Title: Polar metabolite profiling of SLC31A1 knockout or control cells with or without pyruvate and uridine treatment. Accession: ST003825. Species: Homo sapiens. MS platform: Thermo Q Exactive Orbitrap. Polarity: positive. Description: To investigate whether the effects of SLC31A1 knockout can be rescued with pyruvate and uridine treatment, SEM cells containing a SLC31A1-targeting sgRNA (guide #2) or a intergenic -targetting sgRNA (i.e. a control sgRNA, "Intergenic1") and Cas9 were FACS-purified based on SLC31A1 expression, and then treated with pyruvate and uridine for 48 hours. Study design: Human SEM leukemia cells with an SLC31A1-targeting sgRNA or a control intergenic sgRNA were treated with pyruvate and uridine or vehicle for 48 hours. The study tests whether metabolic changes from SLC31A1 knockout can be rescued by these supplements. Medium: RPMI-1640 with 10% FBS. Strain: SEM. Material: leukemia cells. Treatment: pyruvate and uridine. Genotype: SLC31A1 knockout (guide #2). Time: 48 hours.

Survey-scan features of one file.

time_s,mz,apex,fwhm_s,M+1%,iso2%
549,387.089,6.6e4,10,-,-
549,323.143,6.5e4,9,-,-
549,333.247,4.7e4,9,-,-
551,248.124,4.2e5,22,-,-
551,473.118,3.2e5,10,-,-
551,340.086,2.2e5,15,-,-
551,164.055,1.8e5,13,-,-
551,200.055,1.7e5,21,-,-
551,333.106,1.3e5,15,-,-
551,165.113,9.0e4,16,-,-
551,267.097,9.0e4,16,-,-
551,171.029,8.9e4,9,-,-
551,88.112,7.2e4,27,-,-
551,246.060,6.7e4,15,-,-
552,229.082,4.4e5,13,-,-
552,144.065,3.9e5,21,-,-
552,569.143,1.8e5,15,-,-
552,339.102,1.6e5,19,-,-
552,363.052,1.6e5,18,-,-
552,346.112,1.1e5,43,-,-
552,361.123,1.0e5,13,-,-
552,449.089,1.0e5,25,-,-
552,365.105,9.7e4,44,-,-
552,401.069,9.5e4,21,-,-
552,389.070,8.3e4,12,-,-
552,450.104,6.7e4,10,-,-
552,431.056,5.7e4,15,-,-
554,290.098,2.8e5,13,-,-
554,316.063,1.5e5,22,-,-
554,96.044,1.3e5,53,-,-
554,185.056,9.0e4,13,-,-
554,322.095,8.7e4,28,-,-
554,361.171,7.4e4,9,-,-
554,414.103,6.3e4,16,-,-
555,238.092,2.2e5,21,-,-
555,323.107,2.0e5,19,-,-
555,308.097,1.0e5,21,-,-
555,128.071,9.3e4,21,-,-
555,365.126,8.4e4,27,-,-
555,100.076,6.7e4,10,-,-
555,318.080,6.0e4,10,-,-
557,407.080,1.8e5,18,-,-
557,172.133,8.2e4,27,-,-
557,245.113,8.0e4,12,-,-
557,320.107,7.4e4,16,-,-
557,168.065,7.0e4,22,-,-
557,470.112,5.9e4,7,-,-
558,508.109,3.7e5,12,29,-
558,347.095,1.9e5,19,-,-
558,101.060,1.5e5,13,-,-
558,541.159,1.1e5,9,-,-
558,175.071,1.0e5,12,-,-
558,346.062,8.5e4,30,-,-
558,421.334,7.0e4,16,-,-
560,172.060,2.6e5,24,-,-
560,148.050,2.2e5,10,-,-
560,227.114,1.6e5,10,-,-
560,148.041,1.4e5,9,-,-
560,384.113,1.1e5,10,-,-
560,230.140,1.1e5,28,-,-
560,574.158,9.6e4,15,-,-
560,507.113,8.5e4,6,-,-
560,602.155,8.5e4,10,-,-
560,130.064,6.6e4,9,-,-
560,414.058,6.6e4,16,-,-
561,85.028,2.0e5,10,-,-
561,163.079,1.7e5,18,-,-
561,153.071,1.3e5,10,-,-
561,494.149,1.2e5,10,-,-
561,365.069,1.1e5,12,-,-
561,512.123,1.0e5,9,-,-
561,554.132,1.0e5,10,-,-
561,130.060,1.0e5,9,-,-
561,528.156,9.9e4,9,-,-
561,371.040,8.3e4,13,-,-
561,189.087,7.9e4,10,-,-
561,173.080,6.6e4,7,-,-
563,110.057,3.6e5,15,-,-
563,130.090,3.0e5,7,-,-
563,295.112,2.6e5,10,-,-
563,216.086,2.1e5,10,-,-
563,317.081,2.0e5,9,-,-
563,242.077,1.4e5,9,-,-
563,390.101,1.3e5,47,-,-
563,190.082,1.2e5,18,-,-
563,227.102,1.2e5,10,-,-
563,89.055,1.2e5,12,-,-
563,530.171,1.0e5,12,-,-
563,75.031,6.5e4,7,-,-
563,159.186,5.3e4,9,-,-
563,82.065,5.3e4,10,-,-
564,537.041,3.2e5,24,-,-
564,111.092,2.6e5,388,-,-
564,460.075,2.1e5,10,-,-
564,238.045,1.8e5,9,-,-
564,475.047,1.7e5,7,-,-
564,556.147,1.1e5,16,-,-
564,177.090,9.5e4,7,-,-
564,226.038,9.0e4,10,-,-
564,542.136,6.2e4,6,-,-
564,75.055,4.6e4,7,-,-
566,146.165,2.1e5,13,-,-
566,198.053,1.3e5,9,-,-
566,115.123,1.1e5,387,-,-
567,538.135,1.9e5,6,-,-
567,421.108,1.4e5,12,-,-
567,143.154,1.2e5,441,-,-
567,433.329,8.6e4,37,-,-
569,399.128,3.1e5,6,-,-
569,389.119,2.7e5,10,-,-
569,80.973,1.9e5,9,-,-
569,71.072,1.9e5,6,-,-
569,166.097,1.0e5,34,-,-
570,427.104,3.6e5,9,-,-
570,127.050,8.8e4,55,-,-
572,222.029,4.2e5,7,-,-
572,516.152,3.0e5,13,-,-
572,871.192,2.1e5,12,-,-
572,321.053,1.9e5,16,-,-
572,436.107,1.4e5,27,-,-
572,141.138,1.3e5,31,-,-
572,395.158,1.3e5,6,-,-
572,167.069,9.3e4,9,-,-
573,114.091,4.1e5,48,-,-
573,710.111,4.0e5,16,25,-
573,71.073,3.2e5,12,-,-
573,166.062,2.0e5,9,-,-
573,263.049,1.9e5,21,-,-
573,70.065,1.3e5,13,-,-
573,660.100,1.3e5,12,-,-
573,543.025,7.9e4,12,-,-
573,420.055,7.6e4,13,-,-
575,173.201,2.8e5,516,-,-
575,80.973,2.7e5,10,-,-
575,186.052,2.1e5,18,-,-
575,455.121,1.4e5,28,-,-
575,279.158,1.2e5,33,-,-
575,309.226,1.1e5,13,-,-
575,126.266,9.0e4,12,-,-
575,113.071,7.4e4,24,-,-
576,321.044,1.9e5,12,-,-
576,76.458,1.8e5,9,-,-
578,306.074,2.8e5,12,-,-
578,180.066,2.5e5,18,-,-
578,184.096,2.3e5,7,-,-
578,171.138,1.5e5,65,-,-
578,298.096,1.5e5,15,-,-
578,363.186,1.5e5,7,-,-
578,368.117,1.4e5,54,-,-
578,182.165,1.2e5,16,-,-
578,158.165,6.7e4,15,-,-
579,463.088,3.0e5,16,-,-
579,376.025,1.9e5,15,-,-
579,345.104,1.6e5,10,-,-
579,122.096,1.6e5,198,-,-
579,448.046,7.9e4,9,-,-
581,660.143,1.7e5,16,-,-
581,178.123,1.2e5,63,-,-
581,149.071,9.0e4,99,-,-
582,140.011,1.2e5,22,-,-
582,357.080,1.1e5,86,-,-
582,214.091,9.6e4,16,-,-
582,157.133,8.7e4,69,-,-
582,166.097,7.7e4,306,-,-
584,113.107,3.0e5,363,-,-
584,196.060,2.3e5,18,-,-
584,336.139,1.4e5,13,-,-
584,172.072,1.2e5,21,-,-
584,331.065,1.1e5,25,-,-
584,200.055,9.5e4,22,-,-
584,425.128,7.1e4,24,-,-
584,159.186,7.0e4,238,-,-
584,234.097,6.9e4,19,-,-
584,215.066,6.2e4,9,-,-
584,262.092,6.2e4,27,-,-
584,362.106,4.4e4,6,-,-
585,303.081,2.4e5,24,-,-
585,277.055,1.7e5,19,-,-
585,128.143,1.7e5,90,-,-
585,190.071,1.7e5,13,-,-
585,479.086,1.0e5,7,-,-
585,229.082,1.0e5,19,-,-
585,172.060,9.7e4,28,-,-
585,390.101,9.5e4,12,-,-
585,202.071,9.3e4,33,-,-
585,429.058,9.1e4,19,-,-
585,311.107,8.5e4,25,-,-
585,132.102,8.5e4,30,-,-
585,398.127,7.7e4,27,-,-
585,128.071,7.6e4,51,-,-
585,256.106,5.4e4,9,-,-
585,295.102,5.3e4,7,-,-
587,558.163,1.5e5,10,-,-
587,178.134,1.1e5,42,-,-
587,161.128,9.5e4,12,-,-
587,80.973,9.4e4,16,-,-
587,415.080,9.1e4,13,-,-
587,242.066,9.0e4,63,-,-
587,140.126,8.3e4,145,-,-
587,310.112,8.2e4,24,-,-
587,213.160,7.9e4,482,-,-
587,633.079,7.5e4,13,-,-
587,166.049,6.0e4,9,-,-
587,130.089,5.2e4,12,-,-
588,162.055,2.5e5,36,-,-
588,932.094,2.3e5,12,30,-
588,414.123,1.1e5,71,-,-
588,245.076,1.0e5,21,-,-
588,74.060,8.1e4,268,-,-
588,904.105,7.9e4,6,-,-
588,302.086,7.5e4,13,-,-
588,378.101,6.6e4,7,-,-
588,230.113,6.1e4,44,-,-
588,70.065,4.3e4,22,-,-
589,602.155,1.3e5,28,-,-
589,166.127,1.3e5,24,-,-
589,72.044,1.1e5,12,-,-
589,215.102,1.1e5,18,-,-
589,178.071,1.1e5,30,-,-
589,465.991,1.1e5,12,-,-
589,75.100,1.0e5,28,-,-
589,74.023,9.1e4,10,-,-
589,160.060,8.9e4,103,-,-
589,508.108,7.6e4,15,-,-
589,259.092,7.6e4,37,-,-
589,211.064,7.3e4,22,-,-
589,153.066,6.6e4,13,-,-
589,183.076,6.4e4,7,-,-
589,150.026,6.0e4,25,-,-
589,107.008,4.9e4,7,-,-
591,166.064,3.9e5,18,-,-
591,642.029,3.9e5,13,35,18
591,489.113,2.7e5,10,-,-
591,174.039,2.2e5,37,-,-
591,112.039,2.1e5,63,-,-
591,752.063,2.0e5,12,-,-
591,205.082,1.9e5,12,-,-
591,509.042,1.7e5,15,-,-
591,597.999,1.7e5,25,-,-
591,506.013,1.2e5,27,-,-
591,660.040,1.2e5,13,-,-
591,755.132,1.1e5,10,-,-
591,327.007,9.9e4,40,-,-
591,161.165,9.1e4,30,-,-
591,238.092,8.1e4,27,-,-
591,182.045,7.8e4,28,-,-
591,166.059,7.2e4,10,-,-
591,142.050,7.1e4,47,-,-
591,134.081,6.6e4,9,-,-
591,431.091,5.1e4,12,-,-
591,185.055,4.9e4,10,-,-
592,308.097,1.8e5,31,-,-
592,877.035,1.8e5,13,-,-
592,222.097,1.1e5,37,-,-
592,97.027,9.3e4,15,-,-
592,427.799,5.4e4,6,-,-
594,405.007,3.1e5,13,-,-
594,97.028,2.2e5,13,-,-
594,347.096,2.1e5,16,-,-
594,450.004,1.9e5,15,-,-
594,791.148,1.8e5,13,-,-
594,277.150,1.7e5,13,-,-
594,773.143,1.4e5,16,-,-
594,276.118,1.3e5,21,-,-
594,235.056,1.3e5,22,-,-
594,144.138,1.0e5,216,-,-
594,473.132,7.8e4,22,-,-
594,342.068,7.8e4,13,-,-
594,212.043,7.2e4,7,-,-
594,147.055,7.1e4,19,-,-
594,347.023,6.9e4,21,-,-
594,184.051,6.8e4,15,-,-
595,184.141,3.4e5,10,-,-
595,212.055,3.0e5,19,-,-
595,422.035,2.5e5,15,-,-
595,167.068,2.4e5,15,-,-
595,296.063,2.3e5,10,-,-
595,213.087,1.5e5,80,-,-
595,451.118,1.3e5,19,-,-
595,195.076,1.0e5,28,-,-
595,493.030,9.7e4,16,-,-
595,273.119,9.4e4,25,-,-
595,315.058,9.2e4,13,-,-
595,359.107,8.8e4,25,-,-
595,194.045,8.4e4,22,-,-
595,574.159,8.4e4,45,-,-
595,490.139,8.1e4,18,-,-
595,452.320,8.1e4,37,-,-
595,329.004,7.5e4,27,-,-
595,165.113,6.3e4,189,-,-
595,170.117,4.8e4,33,-,-
595,136.021,4.4e4,51,-,-
597,630.066,3.5e5,18,34,-
597,137.065,1.5e5,21,-,-
597,156.029,1.2e5,30,-,-
597,126.055,1.1e5,25,-,-
597,388.143,8.4e4,32,-,-
597,422.128,6.6e4,36,-,-
598,233.065,3.0e5,12,-,-
598,392.117,1.8e5,22,-,-
598,190.107,1.2e5,351,-,-
598,447.071,9.7e4,53,-,-
598,324.058,9.6e4,9,-,-
598,260.053,9.3e4,7,-,-
598,233.076,7.2e4,33,-,-
598,362.107,7.1e4,60,-,-
598,255.064,6.9e4,9,-,-
598,281.098,4.7e4,15,-,-
598,433.107,4.2e4,12,-,-
600,189.196,4.1e5,70,14,-
600,215.055,2.5e5,15,-,-
600,615.149,1.8e5,12,-,-
600,277.102,1.6e5,7,-,-
600,323.107,1.2e5,36,-,-
600,234.108,1.2e5,16,-,-
600,212.139,9.2e4,42,-,-
600,251.087,9.0e4,24,-,-
600,352.122,8.9e4,22,-,-
600,396.112,8.5e4,75,-,-
600,146.980,7.7e4,85,-,-
600,461.357,7.6e4,27,-,-
600,105.110,7.2e4,48,-,-
600,194.085,6.6e4,91,-,-
600,150.055,6.5e4,47,-,-
600,455.121,5.3e4,17,-,-
600,174.076,5.1e4,156,-,-
600,171.185,4.9e4,44,-,-
600,112.050,4.4e4,12,-,-
600,163.075,4.3e4,21,-,-
600,139.087,3.7e4,15,-,-
601,260.076,3.9e5,29,18,-
601,322.076,3.1e5,24,-,-
601,324.091,3.0e5,36,-,-
601,325.075,2.5e5,23,-,-
601,129.018,2.2e5,30,-,-
601,757.080,2.2e5,12,28,-
601,338.118,1.5e5,39,-,-
601,285.071,9.4e4,13,-,-
601,186.052,6.6e4,10,-,-
601,154.050,6.1e4,50,-,-
601,201.087,4.0e4,10,-,-
603,368.080,1.2e5,57,-,-
603,197.044,7.5e4,21,-,-
603,351.042,5.8e4,9,-,-
603,412.107,5.6e4,24,-,-
603,176.092,5.0e4,27,-,-
603,176.055,4.6e4,18,-,-
603,113.071,4.3e4,10,-,-
603,136.039,4.2e4,39,-,-
604,244.045,1.3e5,11,-,-
604,658.024,1.2e5,17,-,-
604,380.117,1.2e5,71,-,-
604,226.056,1.1e5,12,-,-
604,332.060,1.1e5,67,-,-
604,361.115,1.1e5,21,-,-
604,177.066,7.3e4,31,-,-
604,188.055,6.1e4,68,-,-
604,405.099,5.9e4,47,-,-
604,205.191,5.4e4,87,-,-
604,338.108,5.1e4,9,-,-
604,258.080,4.8e4,12,-,-
606,296.096,2.5e5,77,-,-
606,231.011,1.9e5,14,-,-
606,173.056,1.5e5,40,-,-
606,164.055,1.3e5,14,-,-
606,307.076,1.1e5,18,-,-
606,414.075,9.6e4,15,-,-
606,88.112,7.1e4,79,-,-
606,187.071,6.1e4,11,-,-
606,210.196,4.7e4,14,-,-
606,241.154,4.1e4,14,-,-
607,337.087,3.8e5,64,-,-
607,206.066,1.3e5,15,-,-
607,439.019,1.1e5,12,-,-
607,381.041,9.1e4,15,-,-
607,595.112,6.9e4,18,-,-
607,425.092,6.2e4,54,-,-
607,340.026,5.4e4,16,-,-
607,261.071,3.7e4,8,-,-
607,287.039,3.7e4,12,-,-
607,521.112,3.7e4,15,-,-
609,137.046,9.7e4,14,-,-
609,236.076,9.5e4,60,-,-
609,235.092,8.7e4,34,-,-
609,270.058,8.3e4,11,-,-
609,349.134,5.6e4,6,-,-
609,416.139,4.8e4,20,-,-
609,300.091,4.7e4,9,-,-
609,315.070,4.5e4,21,-,-
610,444.133,2.0e5,56,-,-
610,204.050,1.8e5,14,-,-
610,349.053,1.6e5,12,-,-
610,449.089,1.0e5,41,-,-
610,171.040,4.1e4,11,-,-
610,317.085,3.8e4,11,-,-
612,264.071,2.2e5,42,-,-
612,358.097,1.9e5,45,-,-
612,363.052,1.7e5,17,-,-
612,209.003,8.4e4,21,-,-
612,262.103,7.9e4,32,-,-
